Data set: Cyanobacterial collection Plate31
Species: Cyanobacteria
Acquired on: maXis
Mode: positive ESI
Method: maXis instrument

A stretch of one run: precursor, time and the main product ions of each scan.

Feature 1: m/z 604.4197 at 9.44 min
<x>604.4159 371.1222 218.1362 375.1820 343.2077 319.2156 303.1931 354.2198 251.1696 284.2716 373.2839 282.0378 173.0820 300.2098</x>
<relInt>1.000 0.090 0.088 0.088 0.087 0.084 0.082 0.082 0.078 0.076 0.076 0.075 0.073 0.070</relInt>

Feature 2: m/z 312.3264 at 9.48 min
<x>312.3247 310.3097 123.1151 117.0679 200.0754 167.0838 273.1085 147.0138 119.0818 137.9261 177.1653 131.0852 171.0847 175.1418</x>
<relInt>1.000 0.190 0.081 0.078 0.078 0.075 0.073 0.071 0.070 0.070 0.070 0.068 0.068 0.068</relInt>

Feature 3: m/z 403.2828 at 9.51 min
<x>403.2823 207.1127 171.0461 260.2079 144.9798 250.0895 273.1422 233.2213 343.2489 401.2370 177.1620 195.0964 285.2294 401.3105</x>
<relInt>1.000 0.100 0.096 0.094 0.091 0.089 0.087 0.085 0.085 0.083 0.081 0.081 0.081 0.081</relInt>

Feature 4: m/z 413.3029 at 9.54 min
<x>413.3016 411.2849 174.1127 342.2184 396.4092 64.9166 119.0780 330.2473 283.2359 220.1014 236.1417 241.0821 219.1281 371.1647</x>
<relInt>1.000 0.167 0.140 0.120 0.088 0.080 0.074 0.071 0.063 0.060 0.060 0.059 0.057 0.057</relInt>

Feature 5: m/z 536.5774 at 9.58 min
<x>279.2294 536.5748 280.2306 533.3257 281.2306 284.2939 203.1039 107.8559 125.9526 219.1073 296.2299 182.1177 251.1585 165.1294</x>
<relInt>1.000 0.159 0.108 0.035 0.029 0.026 0.024 0.019 0.018 0.018 0.017 0.016 0.016 0.016</relInt>

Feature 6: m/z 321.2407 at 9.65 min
<x>279.2304 280.2354 307.2653 182.1126 123.1232 202.8641 149.0774 281.2301 173.1268 277.2061 145.0996 227.1911 258.1891 317.1608</x>
<relInt>1.000 0.222 0.124 0.099 0.096 0.091 0.076 0.074 0.071 0.069 0.068 0.068 0.066 0.066</relInt>

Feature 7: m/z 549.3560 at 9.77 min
<x>549.3558 497.2890 165.1277 195.1017 195.1239 295.2547 166.1335 333.1798 532.4740 261.1458 404.3434 213.1273 430.3740 94.0328</x>
<relInt>1.000 0.162 0.107 0.100 0.078 0.076 0.068 0.068 0.068 0.065 0.065 0.064 0.064 0.063</relInt>

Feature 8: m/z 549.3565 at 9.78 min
<x>549.3560 497.2808 377.2522 547.4014 195.0965 450.2819 342.1881 323.2591 227.1016 337.1520 531.1853 209.1169 257.2533 414.1964</x>
<relInt>1.000 0.107 0.087 0.087 0.083 0.075 0.072 0.071 0.067 0.067 0.067 0.063 0.062 0.062</relInt>

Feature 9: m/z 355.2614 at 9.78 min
<x>355.2619 353.2430 173.1363 131.0833 311.2354 119.0848 149.1325 181.0990 120.0925 115.0537 299.8142 95.0877 105.0655 121.0584</x>
<relInt>1.000 0.167 0.133 0.099 0.095 0.082 0.063 0.063 0.062 0.060 0.060 0.057 0.055 0.055</relInt>

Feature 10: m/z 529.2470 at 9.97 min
<x>529.2434 331.1873 387.2515 388.2567 471.3343 229.2175 527.3885 112.0381 152.9983 203.1790 487.7512 487.8172 109.1023 293.1047</x>
<relInt>1.000 0.347 0.235 0.157 0.146 0.139 0.137 0.126 0.123 0.123 0.117 0.114 0.112 0.112</relInt>

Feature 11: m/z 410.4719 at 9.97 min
<x>410.4708 301.1393 250.1589 109.0978 156.1432 177.0829 287.9418 364.1728 282.2426 153.1288 260.9791 403.2844 347.2430 236.0046</x>
<relInt>1.000 0.185 0.112 0.108 0.103 0.101 0.101 0.101 0.097 0.093 0.093 0.093 0.088 0.086</relInt>

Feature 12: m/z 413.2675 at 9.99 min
<x>413.2654 410.4707 301.1424 411.4818 331.8487 362.7667 340.0379 115.8364 189.0069 160.8915 191.0646 224.2312 275.0469 410.2467</x>
<relInt>1.000 0.198 0.167 0.086 0.069 0.060 0.056 0.053 0.052 0.051 0.049 0.049 0.049 0.049</relInt>
